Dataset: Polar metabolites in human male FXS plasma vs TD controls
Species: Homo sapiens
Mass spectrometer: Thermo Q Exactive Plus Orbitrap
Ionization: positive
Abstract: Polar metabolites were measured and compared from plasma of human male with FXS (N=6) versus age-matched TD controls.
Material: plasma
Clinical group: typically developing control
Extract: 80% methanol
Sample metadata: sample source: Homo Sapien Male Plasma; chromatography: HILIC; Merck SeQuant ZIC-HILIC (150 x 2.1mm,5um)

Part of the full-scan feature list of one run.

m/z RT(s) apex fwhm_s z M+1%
148.110 752 1.1e5 14 - -
359.163 752 5.9e4 7 - -
358.200 753 1.2e5 13 - -
89.098 753 1.1e5 17 - -
247.106 753 8.8e4 26 - -
231.181 753 7.2e4 32 - -
130.081 753 6.6e4 14 - -
268.186 755 4.0e5 66 1 12
153.133 755 2.2e5 20 - -
282.202 755 1.4e5 127 - -
210.108 755 1.3e5 20 - -
209.074 755 8.7e4 22 - -
147.108 755 7.8e4 9 - -
246.181 755 7.6e4 12 - -
82.066 755 7.6e4 17 - -
251.135 755 6.3e4 14 - -
178.134 755 5.8e4 14 - -
481.016 755 4.8e4 12 - -
191.186 756 1.6e5 119 - -
161.165 756 6.5e4 9 - -
114.128 756 5.5e4 9 - -
179.154 758 8.0e4 20 - -
250.176 758 8.0e4 72 - -
192.102 758 5.5e4 9 - -
140.082 758 5.3e4 10 - -
195.134 758 5.2e4 20 - -
230.150 759 5.0e4 13 - -
120.081 761 5.2e4 23 - -
239.160 761 4.9e4 16 - -
138.074 761 4.8e4 12 - -
94.065 764 6.7e4 68 - -
140.126 764 5.8e4 16 - -
142.106 764 5.4e4 19 - -
188.139 764 5.1e4 10 - -
147.076 766 7.3e4 22 - -
119.060 766 6.9e4 13 - -
142.123 766 6.2e4 13 - -
161.096 766 6.1e4 10 - -
129.055 766 5.1e4 19 - -
116.126 766 4.5e4 10 - -
127.087 768 4.9e5 7 - -
126.103 768 3.0e5 23 - -
165.102 768 5.9e4 23 - -
112.095 768 5.5e4 17 - -
208.165 768 4.6e4 14 - -
119.086 769 9.4e4 17 - -
208.144 769 6.2e4 22 - -
114.078 769 6.1e4 20 - -
222.112 771 7.4e4 52 - -
124.052 771 5.4e4 14 - -
118.091 772 6.6e4 12 - -
175.110 774 1.4e5 13 - -
826.903 774 8.9e4 16 - -
124.041 775 1.4e5 32 - -
175.107 775 8.9e4 25 - -
159.076 775 5.5e4 82 - -
119.085 777 9.5e4 16 - -
105.106 777 7.3e4 16 - -
657.235 777 7.0e4 9 - -
199.108 777 6.2e4 140 - -
107.061 777 6.1e4 97 - -
140.082 777 5.6e4 10 - -
101.071 778 6.5e4 72 - -
292.197 778 6.2e4 13 - -
126.091 778 5.2e4 16 - -
175.125 779 2.7e5 19 - -
386.206 779 1.6e5 23 - -
112.112 779 7.2e4 94 - -
158.092 781 4.5e5 23 - -
219.109 781 4.2e5 20 - -
197.101 781 4.2e5 20 - -
183.113 781 5.8e4 85 - -
180.136 781 5.7e4 12 - -
238.114 782 1.3e5 13 - -
254.092 782 8.4e4 19 - -
219.083 784 1.9e5 20 - -
391.052 784 8.1e4 19 - -
118.090 784 6.4e4 19 - -
176.116 785 5.3e5 23 - -
157.108 785 1.2e5 19 - -
161.165 785 6.3e4 13 - -
138.066 785 6.2e4 135 - -
175.112 787 2.2e5 9 - -
131.129 787 7.6e4 29 - -
966.385 788 8.0e4 7 - -
153.066 788 6.0e4 59 - -
175.096 788 5.7e4 16 - -
230.140 788 5.6e4 12 - -
239.149 790 7.6e4 30 - -
175.131 791 6.9e4 13 - -
89.071 791 6.8e4 109 - -
173.128 791 5.6e4 61 - -
112.095 791 5.5e4 26 - -
126.103 792 2.9e5 16 - -
170.129 792 6.4e4 127 - -
959.381 794 9.8e4 26 - -
310.114 794 5.4e4 55 - -
231.181 794 4.7e4 19 - -
239.160 794 4.6e4 38 - -
131.082 795 5.4e4 56 - -
148.108 797 5.8e4 13 - -
270.109 797 4.7e4 20 - -
229.166 798 1.2e5 26 - -
167.154 798 6.3e4 138 - -
118.091 798 6.0e4 20 - -
136.076 798 4.4e4 32 - -
178.134 798 4.2e4 9 - -
163.086 798 3.6e4 9 - -
120.081 800 7.8e4 48 - -
126.091 800 6.4e4 55 - -
182.023 800 5.5e4 39 - -
75.056 800 5.0e4 10 - -
119.085 801 8.2e4 17 - -
167.118 801 4.5e4 42 - -
88.079 803 6.8e4 39 - -
274.092 803 5.4e4 35 - -
133.079 803 4.8e4 48 - -
182.092 803 4.5e4 17 - -
74.099 803 4.4e4 9 - -
211.108 803 3.6e4 25 - -
127.039 804 6.3e4 98 - -
202.107 804 4.3e4 17 - -
230.150 805 6.4e4 81 - -
119.040 805 4.5e4 12 - -
126.103 807 2.8e5 13 - -
239.106 807 1.2e5 13 - -
203.006 807 6.0e4 164 - -
156.990 807 5.6e4 85 - -
358.218 807 5.5e4 14 - -
206.024 807 5.2e4 13 - -
192.138 807 4.3e4 13 - -
140.082 807 4.0e4 17 - -
166.064 808 5.6e4 58 - -
316.190 810 6.6e4 62 - -
140.021 810 3.9e4 16 - -
132.089 810 3.8e4 16 - -
250.093 811 6.1e4 23 - -
120.066 811 4.2e4 36 - -
151.061 811 3.8e4 12 - -
222.116 813 9.0e4 41 - -
144.102 813 5.2e4 32 - -
225.144 813 5.0e4 30 - -
278.247 813 3.8e4 16 - -
118.090 814 5.9e4 28 - -
959.382 814 5.7e4 13 - -
188.139 814 4.9e4 14 - -
272.185 814 4.0e4 12 - -
210.112 816 3.8e4 14 - -
218.984 818 7.7e4 117 - -
966.547 818 6.3e4 12 - -
156.138 818 4.6e4 17 - -
180.102 818 4.1e4 22 - -
143.118 818 3.9e4 23 - -
124.041 820 1.6e5 100 - -
180.138 821 4.5e4 17 - -
229.118 821 4.2e4 7 - -
129.055 823 5.6e4 41 - -
118.083 823 5.3e4 19 - -
278.903 823 5.1e4 32 - -
140.082 823 4.4e4 13 - -
96.064 823 3.8e4 9 - -
126.103 824 2.9e5 49 - -
119.086 824 9.6e4 25 - -
966.270 824 5.4e4 6 - -
156.102 824 4.4e4 30 - -
74.099 826 5.2e4 6 - -
165.113 826 5.0e4 28 - -
118.091 827 6.3e4 26 - -
141.121 827 4.0e4 22 - -
103.123 827 4.0e4 10 - -
269.211 827 3.9e4 10 - -
225.144 829 4.1e4 7 - -
123.092 830 5.0e4 45 - -
198.123 830 4.5e4 29 - -
128.090 830 4.3e4 29 - -
136.076 830 4.0e4 25 - -
657.234 832 4.6e4 29 - -
178.134 832 4.5e4 20 - -
222.112 833 6.2e4 55 - -
257.967 833 4.6e4 14 - -
128.107 833 4.1e4 13 - -
134.118 834 4.9e4 39 - -
119.085 836 1.0e5 13 - -
94.065 836 5.4e4 33 - -
230.140 836 5.1e4 46 - -
101.060 836 4.7e4 25 - -
915.733 837 1.1e5 19 - -
114.078 837 5.2e4 56 - -
966.606 839 1.1e5 17 - -
959.436 839 9.1e4 10 - -
142.106 839 4.4e4 17 - -
119.085 840 9.6e4 9 - -
220.133 840 4.7e4 26 - -
148.108 840 4.5e4 13 - -
966.550 842 1.2e5 16 - -
122.006 842 7.3e4 162 - -
233.967 842 4.7e4 9 - -
170.081 843 4.5e4 6 - -
487.890 843 4.4e4 22 - -
151.061 845 4.5e4 22 - -
